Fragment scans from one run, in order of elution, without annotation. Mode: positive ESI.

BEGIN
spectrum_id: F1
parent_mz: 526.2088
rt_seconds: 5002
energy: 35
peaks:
193.9065, 18.15
245.0563, 9.16
249.2025, 10.53
265.1969, 9.20
293.1006, 13.59
295.1969, 14.43
305.2758, 9.20
311.0453, 14.99
314.0621, 13.38
321.8784, 11.36
323.1976, 17.22
327.1541, 16.53
346.4055, 9.41
354.3047, 13.39
355.0936, 12.59
365.3376, 10.24
424.4511, 10.40
436.3132, 8.74
437.2339, 13.82
465.5066, 22.71
466.6538, 20.35
467.2877, 14.60
477.4500, 29.30
490.4297, 21.30
498.2870, 13.10
507.7238, 100.00
508.6724, 73.58
509.5068, 11.41
END

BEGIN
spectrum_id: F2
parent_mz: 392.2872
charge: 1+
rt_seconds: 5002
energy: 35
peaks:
112.9548, 7.97
124.9297, 6.45
148.9904, 100.00
150.0613, 55.13
166.0217, 5.95
167.0082, 38.92
168.0461, 14.64
170.9998, 10.57
186.1906, 7.76
266.2878, 8.54
268.9103, 7.51
277.2794, 6.67
278.7899, 20.90
280.1761, 29.20
304.2107, 20.19
318.2970, 7.18
320.1188, 13.78
328.8453, 5.93
332.1673, 8.98
334.3912, 7.72
343.1805, 37.52
346.1671, 19.48
356.9258, 31.25
360.8477, 14.07
364.3926, 14.89
371.8931, 6.45
374.2780, 48.93
374.9576, 40.48
END

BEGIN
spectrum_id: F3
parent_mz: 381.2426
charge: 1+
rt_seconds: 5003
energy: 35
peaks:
293.1618, 6.47
323.2209, 9.06
363.2832, 100.00
END

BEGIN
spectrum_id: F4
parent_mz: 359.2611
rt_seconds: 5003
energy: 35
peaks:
211.0956, 6.32
251.2244, 13.84
314.2771, 4.50
318.2844, 4.52
341.2210, 100.00
END

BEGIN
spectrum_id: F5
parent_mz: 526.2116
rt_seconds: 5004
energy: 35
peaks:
249.1565, 28.66
314.1191, 8.53
323.1486, 7.45
327.3347, 25.88
334.2114, 8.14
336.9440, 16.43
338.0728, 14.78
351.2824, 13.94
352.2433, 11.08
382.3919, 13.07
384.1617, 9.16
386.4249, 13.57
406.3688, 8.87
428.4086, 8.00
440.4734, 15.62
450.9410, 9.85
452.4573, 21.19
466.3894, 28.17
473.1061, 7.32
482.7027, 22.96
484.2581, 7.31
486.1475, 8.22
491.2116, 14.37
502.4688, 11.01
507.4561, 32.15
508.2784, 100.00
509.2165, 57.37
511.3547, 12.61
END

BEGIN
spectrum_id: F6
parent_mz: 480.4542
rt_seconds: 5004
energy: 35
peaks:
188.9297, 8.34
190.9576, 14.10
225.2854, 8.68
252.0268, 11.07
279.0055, 9.55
281.2656, 11.77
292.3032, 12.71
308.3727, 10.14
321.0875, 30.83
336.9894, 10.52
341.1708, 8.36
347.1664, 7.99
362.2509, 24.51
365.4066, 19.56
366.4238, 16.78
378.8502, 12.81
389.9695, 16.88
392.2780, 16.91
405.3488, 8.01
417.1678, 28.00
420.3986, 44.04
421.3134, 14.05
423.3496, 12.90
427.1234, 20.78
434.2337, 14.38
462.2829, 100.00
463.4745, 27.59
465.4932, 18.07
END

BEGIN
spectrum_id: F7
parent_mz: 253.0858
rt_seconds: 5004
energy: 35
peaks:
122.8828, 8.38
128.9324, 10.66
143.9603, 4.10
150.9476, 100.00
169.0518, 6.77
173.0913, 7.18
177.0543, 9.22
179.2294, 4.75
189.1296, 4.61
195.1136, 4.43
195.9917, 5.71
196.9974, 11.94
211.1257, 4.21
217.2010, 19.40
225.1650, 24.21
235.2028, 52.78
237.1752, 5.18
238.0853, 14.04
END

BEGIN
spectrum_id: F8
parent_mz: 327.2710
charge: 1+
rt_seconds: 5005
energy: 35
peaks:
124.9793, 4.10
145.1176, 5.27
174.7865, 6.16
197.1598, 4.62
250.9030, 20.51
252.8525, 36.89
255.1183, 11.46
269.1935, 8.83
297.2582, 5.17
311.2012, 100.00
END

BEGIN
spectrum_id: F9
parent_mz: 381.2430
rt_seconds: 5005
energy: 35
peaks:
293.2552, 7.74
321.2487, 8.01
323.2687, 4.96
363.2044, 100.00
END

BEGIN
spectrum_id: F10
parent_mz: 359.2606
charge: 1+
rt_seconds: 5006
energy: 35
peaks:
251.1743, 14.37
265.2938, 9.58
271.0473, 5.28
310.2218, 6.30
323.3105, 10.49
341.1964, 100.00
END

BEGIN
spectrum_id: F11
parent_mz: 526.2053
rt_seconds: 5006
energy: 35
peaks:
267.1806, 32.01
293.1267, 15.60
295.2930, 26.05
312.3904, 24.34
314.9026, 22.06
322.2897, 33.15
324.2277, 18.25
325.6815, 19.67
335.4094, 19.41
337.2859, 24.08
340.0991, 17.33
365.2620, 25.61
366.2573, 21.91
368.1676, 18.20
393.0392, 33.91
410.3466, 33.67
428.3054, 20.83
450.2551, 16.91
451.0815, 29.91
466.1830, 33.81
467.4745, 16.76
468.2468, 19.08
477.0775, 17.09
479.2320, 17.59
489.6662, 23.99
491.0916, 66.41
507.7232, 69.19
508.8049, 100.00
END

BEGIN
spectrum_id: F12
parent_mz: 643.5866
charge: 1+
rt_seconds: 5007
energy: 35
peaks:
237.1366, 29.03
251.0564, 16.88
281.0787, 21.36
337.3013, 25.07
367.3260, 31.59
371.3910, 32.42
377.4454, 17.49
381.0844, 47.31
390.4244, 17.79
401.0137, 27.49
430.8458, 17.93
439.3533, 36.08
451.3498, 18.13
495.4709, 64.75
497.4745, 18.05
529.5657, 35.47
550.7297, 32.79
555.3511, 85.30
569.0899, 100.00
583.6002, 38.43
584.6158, 40.94
594.3983, 25.27
597.4065, 33.72
599.1866, 20.63
608.1953, 21.51
620.0568, 25.83
625.4959, 83.98
626.6672, 24.12
END

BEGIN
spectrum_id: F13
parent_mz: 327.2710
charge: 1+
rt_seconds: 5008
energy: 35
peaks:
137.1403, 4.06
171.0423, 5.16
174.9774, 8.20
181.1129, 6.88
183.0694, 6.62
197.0225, 4.18
229.2593, 4.51
251.0220, 18.29
252.9802, 35.33
255.0078, 13.01
269.0403, 4.30
283.2541, 4.62
293.0724, 5.23
297.2494, 6.04
311.1598, 100.00
END

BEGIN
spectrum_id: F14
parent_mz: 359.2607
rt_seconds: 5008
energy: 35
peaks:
107.0730, 4.34
251.3040, 7.85
265.1841, 5.72
271.2322, 8.55
341.1702, 100.00
END

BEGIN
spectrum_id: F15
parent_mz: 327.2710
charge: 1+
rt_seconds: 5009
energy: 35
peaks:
282.1015, 4.75
292.1923, 6.23
310.1790, 100.00
311.2452, 7.42
END

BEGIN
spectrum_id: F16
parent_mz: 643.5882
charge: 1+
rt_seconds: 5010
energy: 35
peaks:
221.0277, 8.56
223.1201, 13.00
225.2651, 7.93
239.2108, 15.88
297.3054, 10.39
311.2560, 8.80
355.0374, 10.74
363.4455, 7.95
411.2761, 9.54
412.3083, 8.46
427.5199, 11.79
439.2314, 9.02
450.4716, 8.06
477.3120, 10.77
483.3908, 22.68
485.4590, 11.74
507.2067, 26.00
511.1175, 15.80
513.2582, 22.71
525.4482, 16.75
555.6383, 33.28
581.6942, 11.72
583.3829, 30.74
597.3608, 24.56
602.1837, 20.39
625.2571, 100.00
626.1546, 33.86
626.7982, 12.33
END

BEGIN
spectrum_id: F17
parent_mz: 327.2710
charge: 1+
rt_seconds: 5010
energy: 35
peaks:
174.9522, 6.23
181.0111, 7.75
182.9849, 6.55
185.0899, 4.20
197.0168, 9.27
229.2896, 4.02
237.1057, 4.00
251.0778, 26.03
252.9714, 38.55
255.2049, 29.64
269.2692, 11.67
283.3279, 6.07
288.0760, 4.52
293.2650, 8.59
311.2949, 100.00
END

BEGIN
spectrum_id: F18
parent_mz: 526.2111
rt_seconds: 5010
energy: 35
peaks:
220.0817, 10.24
223.1216, 11.55
294.0338, 15.81
324.7015, 17.21
365.3152, 9.82
391.6777, 13.39
397.2024, 9.81
404.2260, 11.44
406.2514, 11.80
409.4149, 13.64
419.4150, 13.77
427.4418, 14.14
437.3386, 23.27
439.3381, 16.81
451.5201, 37.06
465.1550, 11.22
466.3098, 19.14
467.4639, 34.28
477.4863, 12.52
480.3575, 9.96
482.1962, 32.35
489.9573, 34.08
490.8588, 13.92
507.4448, 29.76
508.3713, 100.00
509.3414, 29.27
522.3464, 10.99
524.1146, 11.25
END

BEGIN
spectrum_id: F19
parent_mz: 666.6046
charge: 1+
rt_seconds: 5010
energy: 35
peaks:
271.9713, 16.15
307.0329, 34.84
311.3083, 21.57
367.3343, 28.08
391.2455, 20.40
404.0081, 31.18
408.4807, 16.15
413.4487, 18.53
469.2612, 20.30
508.4364, 26.56
511.2955, 26.37
519.6724, 22.74
535.3840, 16.14
538.0877, 23.43
554.2318, 31.84
576.9908, 31.25
579.2149, 39.70
588.4697, 20.37
608.1759, 21.46
609.5258, 41.70
611.1253, 17.98
615.7198, 35.50
620.2605, 17.22
623.5385, 34.81
630.4063, 25.66
631.2928, 40.19
648.4707, 100.00
649.3065, 98.10
END

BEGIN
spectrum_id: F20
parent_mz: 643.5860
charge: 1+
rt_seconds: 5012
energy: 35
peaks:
209.2683, 29.44
210.8766, 16.31
264.9811, 15.77
279.1879, 15.34
295.2792, 16.35
337.3275, 20.76
339.3113, 61.18
351.3455, 23.01
395.1950, 19.07
399.2924, 14.97
415.2347, 19.07
453.2427, 16.20
457.4840, 20.87
469.3530, 14.99
479.2428, 26.20
513.2540, 23.95
525.3504, 15.42
543.0077, 15.45
555.3364, 45.65
556.5273, 18.03
583.5460, 26.03
597.6343, 14.97
599.1463, 16.20
602.3290, 13.85
607.5679, 17.37
611.4896, 39.31
624.9210, 33.62
625.6788, 100.00
END

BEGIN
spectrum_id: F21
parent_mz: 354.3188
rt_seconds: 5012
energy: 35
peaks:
295.3018, 6.45
313.1662, 100.00
331.0480, 38.96
336.3259, 66.21
END

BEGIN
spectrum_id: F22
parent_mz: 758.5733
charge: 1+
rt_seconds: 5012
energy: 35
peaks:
215.0727, 27.39
224.2460, 26.61
251.0692, 22.97
278.3221, 21.86
281.0902, 100.00
397.0114, 22.95
422.2393, 23.83
429.2932, 19.42
482.0707, 41.43
502.7299, 44.17
520.4550, 29.27
526.7623, 30.35
569.1317, 22.67
591.5426, 22.72
613.9228, 57.47
628.4556, 33.54
644.6364, 44.48
656.6441, 19.65
681.2550, 23.84
687.1988, 23.79
698.4813, 31.40
700.2827, 44.53
704.3970, 75.78
708.5745, 57.03
723.0099, 63.13
725.5025, 35.21
730.4008, 35.01
740.5601, 55.32
END

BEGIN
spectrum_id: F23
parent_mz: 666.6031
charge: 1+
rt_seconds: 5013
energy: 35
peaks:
267.1869, 15.11
369.3314, 24.85
402.0383, 12.90
412.3278, 13.20
445.1804, 17.29
460.4525, 15.06
475.5443, 12.37
503.5548, 13.43
504.2608, 12.39
506.5535, 18.74
508.4556, 16.71
512.4026, 15.26
536.5579, 15.59
538.1674, 38.87
540.9811, 28.98
542.2635, 17.82
551.5082, 23.79
552.6990, 34.28
592.2026, 13.44
598.4268, 15.10
606.5286, 95.61
607.2459, 37.94
620.2203, 20.83
628.9382, 15.09
631.4429, 50.88
648.3624, 100.00
649.1810, 95.75
649.9474, 19.34
END

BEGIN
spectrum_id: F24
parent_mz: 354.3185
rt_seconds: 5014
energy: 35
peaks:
295.3136, 4.40
313.2402, 100.00
330.9838, 31.42
336.3692, 63.72
END

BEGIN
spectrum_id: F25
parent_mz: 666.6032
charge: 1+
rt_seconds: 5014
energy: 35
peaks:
277.3081, 6.66
317.3598, 10.93
325.3006, 7.47
335.1829, 10.64
371.3460, 12.81
377.9145, 8.33
410.4733, 7.43
413.5046, 7.23
414.3488, 6.65
441.2426, 9.09
460.3934, 9.14
466.5721, 9.00
479.8738, 7.20
489.3866, 8.90
496.3250, 9.05
520.2025, 20.07
578.4544, 11.66
581.0836, 6.11
604.3650, 5.82
605.1891, 13.09
606.2424, 10.19
608.4976, 21.90
617.1493, 10.90
620.1415, 12.14
631.1669, 8.59
638.4611, 9.51
648.4113, 100.00
649.6437, 22.92
END

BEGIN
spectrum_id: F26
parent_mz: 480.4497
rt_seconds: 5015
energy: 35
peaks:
163.0798, 14.51
194.0826, 13.43
237.0596, 37.18
238.2078, 14.21
264.1997, 10.26
291.1961, 21.04
332.2881, 9.44
335.2228, 13.02
347.3079, 17.90
352.1957, 21.37
360.2258, 18.57
364.2918, 13.83
366.0801, 11.47
367.3262, 9.08
385.3317, 11.47
390.3839, 43.75
392.3387, 14.15
393.3351, 16.39
406.4096, 13.73
420.4487, 26.03
422.2579, 21.26
423.2991, 11.47
424.3047, 10.38
433.9627, 16.88
436.2570, 12.18
444.9374, 9.41
462.3563, 100.00
463.2727, 33.03
END

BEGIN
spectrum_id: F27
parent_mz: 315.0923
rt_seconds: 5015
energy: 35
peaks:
139.0989, 7.14
153.1440, 7.12
169.8609, 4.54
176.9570, 4.67
197.0795, 6.34
201.0613, 6.95
212.9839, 4.51
237.1429, 9.74
252.1943, 7.89
253.0076, 5.20
255.0488, 8.86
257.1108, 4.19
268.0608, 9.59
269.2235, 4.55
273.7846, 22.39
277.0389, 8.12
283.2690, 92.53
296.2069, 61.67
297.3074, 100.00
298.9611, 5.84
301.1403, 4.21
END

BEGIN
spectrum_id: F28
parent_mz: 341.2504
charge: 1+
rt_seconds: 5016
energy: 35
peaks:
307.3270, 9.14
325.2534, 100.00
END

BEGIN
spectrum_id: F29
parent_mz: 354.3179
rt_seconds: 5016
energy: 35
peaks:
295.2672, 7.86
313.2802, 100.00
331.0822, 42.99
336.2776, 55.08
END

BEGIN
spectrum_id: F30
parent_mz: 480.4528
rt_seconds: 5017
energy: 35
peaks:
240.9446, 8.48
266.0532, 5.91
275.1778, 6.24
317.2736, 10.11
324.1646, 8.51
337.1573, 17.38
352.3311, 10.80
356.3533, 5.46
368.3306, 9.03
382.2192, 27.25
384.0843, 6.96
392.4498, 10.27
393.1196, 5.65
398.4590, 5.64
402.2606, 8.98
405.3728, 7.53
406.2766, 5.84
418.4045, 9.50
419.2282, 7.56
420.4818, 12.51
421.3109, 8.70
423.4179, 13.10
430.9328, 15.05
434.3263, 16.87
444.0999, 36.52
445.1967, 11.77
462.3372, 100.00
463.2587, 37.26
END

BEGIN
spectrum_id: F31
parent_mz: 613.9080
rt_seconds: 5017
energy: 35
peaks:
209.0715, 31.86
237.1769, 41.38
253.1273, 26.98
276.9566, 33.89
283.2424, 33.64
291.0182, 39.40
293.1770, 33.96
295.1747, 39.48
307.3171, 72.36
309.0626, 54.69
311.0918, 32.25
367.4143, 45.80
381.1507, 41.67
409.2825, 43.43
411.4227, 54.15
419.5009, 58.45
423.1352, 50.73
439.0978, 36.89
440.8723, 70.41
471.1844, 31.30
497.5515, 33.57
524.8649, 42.29
525.5800, 39.60
539.1872, 60.45
553.3558, 92.29
579.4127, 29.44
595.2025, 100.00
596.3099, 58.15
END

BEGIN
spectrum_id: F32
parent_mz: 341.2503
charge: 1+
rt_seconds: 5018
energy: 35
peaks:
247.2824, 5.69
323.2476, 100.00
END

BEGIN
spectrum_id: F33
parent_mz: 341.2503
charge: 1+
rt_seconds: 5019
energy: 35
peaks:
307.2294, 6.63
325.2162, 100.00
END

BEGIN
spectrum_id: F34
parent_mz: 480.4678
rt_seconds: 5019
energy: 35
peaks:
221.1334, 8.80
292.1589, 13.23
296.3606, 18.70
310.2678, 8.49
324.9023, 8.44
339.0960, 12.36
349.0642, 15.80
353.7744, 8.81
365.3051, 12.77
378.2815, 11.72
379.1567, 12.52
393.3627, 13.99
397.3259, 27.73
401.1901, 14.77
405.1109, 14.06
406.4001, 11.16
420.3106, 35.94
420.9915, 31.88
422.4518, 15.45
423.4374, 11.76
434.3439, 16.25
435.0997, 17.91
439.2638, 13.62
444.3304, 17.52
449.1849, 10.60
451.3041, 27.05
462.3139, 100.00
463.2540, 79.10
END

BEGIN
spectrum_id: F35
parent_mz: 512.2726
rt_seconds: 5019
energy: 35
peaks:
247.0938, 7.37
248.9338, 8.79
252.0953, 6.67
254.8490, 18.26
268.0922, 8.80
269.2220, 10.53
283.3384, 7.07
288.0392, 28.69
296.3620, 9.48
307.2238, 9.11
322.8215, 8.43
339.1094, 10.55
341.2935, 22.90
396.0034, 12.90
408.0328, 6.65
410.1210, 9.48
412.1423, 10.93
424.4365, 10.56
437.0074, 9.51
452.4686, 15.73
453.1002, 17.37
465.8071, 16.86
468.5637, 17.15
476.3515, 24.33
493.7750, 21.12
494.4578, 100.00
495.1371, 8.84
502.9430, 14.12
END

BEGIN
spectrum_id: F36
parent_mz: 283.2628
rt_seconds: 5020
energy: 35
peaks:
92.9187, 4.20
95.0068, 18.08
97.0562, 9.36
100.9541, 4.03
109.0841, 14.07
121.0404, 16.02
123.0815, 16.44
135.1005, 16.46
149.1202, 19.51
155.0872, 6.99
177.2109, 7.09
191.1932, 7.71
212.9297, 5.11
225.1957, 6.70
237.2045, 4.08
241.2650, 14.71
247.1289, 36.77
265.1598, 100.00
266.3344, 5.68
267.0251, 14.38
268.0198, 6.87
END

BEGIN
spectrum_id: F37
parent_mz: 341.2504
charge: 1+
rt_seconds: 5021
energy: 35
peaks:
135.0193, 4.04
323.2891, 100.00
END

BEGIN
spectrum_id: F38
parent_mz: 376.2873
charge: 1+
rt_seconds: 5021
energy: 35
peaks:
112.9408, 6.78
138.8894, 6.78
142.9674, 8.91
149.0665, 15.91
155.0953, 5.58
169.2087, 11.04
187.1247, 17.80
211.0144, 5.54
214.9307, 5.94
227.1311, 7.20
234.0817, 5.49
238.9698, 18.74
278.3170, 11.76
288.2757, 5.93
298.1804, 7.65
302.1365, 10.63
315.9570, 14.90
318.0325, 12.81
327.2969, 16.02
334.3609, 20.79
339.3109, 10.00
340.3368, 38.92
341.1531, 10.84
344.9927, 9.42
351.2002, 5.93
358.2276, 90.23
358.9691, 100.00
361.3212, 13.96
END

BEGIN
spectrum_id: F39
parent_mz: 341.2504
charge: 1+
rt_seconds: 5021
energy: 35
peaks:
307.3538, 7.07
325.1683, 100.00
END

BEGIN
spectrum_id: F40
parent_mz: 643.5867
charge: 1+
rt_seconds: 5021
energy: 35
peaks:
249.0299, 15.91
261.2492, 30.20
323.2601, 18.48
337.2994, 11.74
348.3466, 20.73
370.7195, 17.25
392.7959, 25.98
398.2450, 14.17
399.1898, 11.20
415.2527, 50.05
427.4005, 15.36
434.2395, 18.92
439.1759, 18.87
468.3644, 27.22
479.4290, 16.04
486.4108, 27.25
496.3146, 15.50
522.2316, 18.25
551.4962, 18.05
556.8416, 13.59
577.1473, 12.70
581.4661, 13.54
600.5536, 22.75
608.4315, 36.62
609.1675, 15.50
610.1791, 14.17
625.5096, 32.42
626.4875, 100.00
END

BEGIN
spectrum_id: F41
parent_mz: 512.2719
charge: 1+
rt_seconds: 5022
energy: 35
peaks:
158.1324, 12.89
165.1338, 40.58
178.9325, 14.10
194.1297, 14.05
267.2492, 18.58
310.1310, 18.54
340.1501, 14.14
353.2842, 25.32
354.1529, 17.25
361.3016, 33.20
363.0671, 16.10
375.0880, 12.98
388.0174, 22.68
396.1816, 20.39
412.3992, 15.38
424.4716, 27.05
435.0214, 13.46
438.4658, 18.55
439.4224, 38.06
451.5118, 21.00
452.3795, 35.86
453.4265, 12.38
468.5717, 22.02
476.4102, 45.39
480.9435, 34.96
491.5780, 16.65
494.3310, 100.00
495.2523, 42.82
END

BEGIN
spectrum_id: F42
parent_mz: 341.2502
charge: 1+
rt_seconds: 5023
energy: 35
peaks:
247.2875, 6.09
323.2717, 100.00
END

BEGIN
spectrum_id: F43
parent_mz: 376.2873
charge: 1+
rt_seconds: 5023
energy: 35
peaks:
120.8482, 13.60
135.1155, 9.56
151.1615, 15.89
152.9282, 29.00
171.1245, 11.16
185.1155, 7.57
200.9598, 10.77
204.9075, 7.62
207.9262, 15.81
211.1698, 7.34
244.8795, 9.12
249.9115, 9.64
255.2479, 11.07
259.9321, 9.18
262.1402, 7.17
267.2909, 14.36
276.2048, 11.96
277.1818, 11.32
294.2461, 7.98
306.3285, 12.84
320.2513, 12.50
325.2176, 13.95
327.3875, 21.08
340.4002, 19.86
344.9294, 26.93
345.7459, 22.77
358.3488, 100.00
359.1329, 89.75
END

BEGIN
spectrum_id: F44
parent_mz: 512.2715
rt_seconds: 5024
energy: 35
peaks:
150.1824, 14.73
168.9008, 14.86
223.1237, 11.66
267.0819, 14.66
285.2355, 16.77
289.1093, 21.29
298.1422, 17.76
308.2280, 15.75
310.3218, 24.39
319.3418, 16.15
321.2385, 22.84
323.2815, 20.32
336.2068, 12.63
337.3275, 28.34
349.0258, 26.59
381.0421, 13.17
422.4706, 11.25
424.3107, 13.68
426.9307, 12.76
435.7734, 11.18
453.1241, 37.57
454.4884, 17.11
458.0300, 12.73
465.9221, 18.74
476.6789, 24.90
484.8713, 17.79
493.0859, 11.15
494.5287, 100.00
END

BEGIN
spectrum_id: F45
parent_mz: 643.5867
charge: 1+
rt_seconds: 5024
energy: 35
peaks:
202.9865, 11.19
253.0396, 22.84
254.8610, 10.58
329.3261, 8.78
334.2858, 12.78
335.1168, 7.90
339.1625, 11.80
349.3228, 13.37
359.2219, 8.31
365.1959, 7.92
397.1778, 11.44
403.3073, 10.11
440.2927, 10.97
443.6735, 11.44
465.2650, 27.81
477.2553, 19.69
488.4184, 39.92
490.2368, 9.28
507.4532, 10.98
544.5524, 10.09
577.5346, 13.18
595.5630, 17.16
597.9651, 24.87
598.5700, 8.18
608.7249, 100.00
609.4583, 19.08
626.5041, 61.13
627.2435, 33.08
END

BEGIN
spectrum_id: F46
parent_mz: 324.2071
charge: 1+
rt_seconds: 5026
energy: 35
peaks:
268.1211, 100.00
END

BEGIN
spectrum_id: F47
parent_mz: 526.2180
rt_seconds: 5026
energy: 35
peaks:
199.2267, 9.70
235.1006, 18.87
264.1020, 10.69
283.3441, 64.70
295.3646, 11.17
296.2933, 10.09
298.0890, 14.29
310.2761, 9.78
319.2516, 14.86
321.1818, 17.63
337.3998, 12.73
340.2897, 12.83
352.2499, 9.22
363.1246, 15.66
394.3252, 8.95
407.2639, 11.47
438.1837, 9.56
452.1649, 10.89
455.3124, 7.91
464.0839, 17.22
465.8692, 40.89
467.7855, 22.39
473.1833, 11.54
481.1864, 10.65
484.9262, 13.37
507.3842, 21.45
508.4322, 100.00
509.1417, 37.11
END

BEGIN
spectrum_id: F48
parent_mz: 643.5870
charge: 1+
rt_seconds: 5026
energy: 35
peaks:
187.2426, 34.20
204.8452, 32.93
322.2676, 21.37
354.2344, 23.03
384.8831, 35.52
391.3574, 61.52
407.4888, 26.81
415.3123, 21.51
417.4287, 25.73
469.3504, 54.00
482.5446, 36.45
497.7587, 33.84
501.9379, 22.11
512.9066, 29.74
558.2003, 22.09
572.7946, 31.67
579.1463, 40.16
584.3984, 68.80
591.5029, 58.40
593.4940, 24.02
598.1471, 62.45
598.7516, 28.86
608.1151, 34.94
609.1351, 93.70
616.4337, 41.14
625.8244, 83.20
626.4257, 100.00
627.2147, 72.56
END

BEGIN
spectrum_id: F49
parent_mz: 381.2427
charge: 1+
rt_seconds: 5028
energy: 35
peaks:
321.2125, 4.66
323.1354, 6.19
363.2889, 100.00
END

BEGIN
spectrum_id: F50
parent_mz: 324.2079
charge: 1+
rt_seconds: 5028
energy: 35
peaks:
268.1484, 100.00
END

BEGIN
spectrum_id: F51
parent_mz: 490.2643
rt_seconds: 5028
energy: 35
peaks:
269.2120, 14.51
313.1653, 55.03
357.2521, 14.69
400.8244, 4.59
405.3048, 4.51
431.4280, 4.32
446.4828, 7.17
447.3223, 5.69
471.9215, 14.40
472.8815, 100.00
481.4423, 4.63
END

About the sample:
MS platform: LTQ-FT (Thermo Fisher Scientific)
Sample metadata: blank injection
Data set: LC-MS analysis of parsley
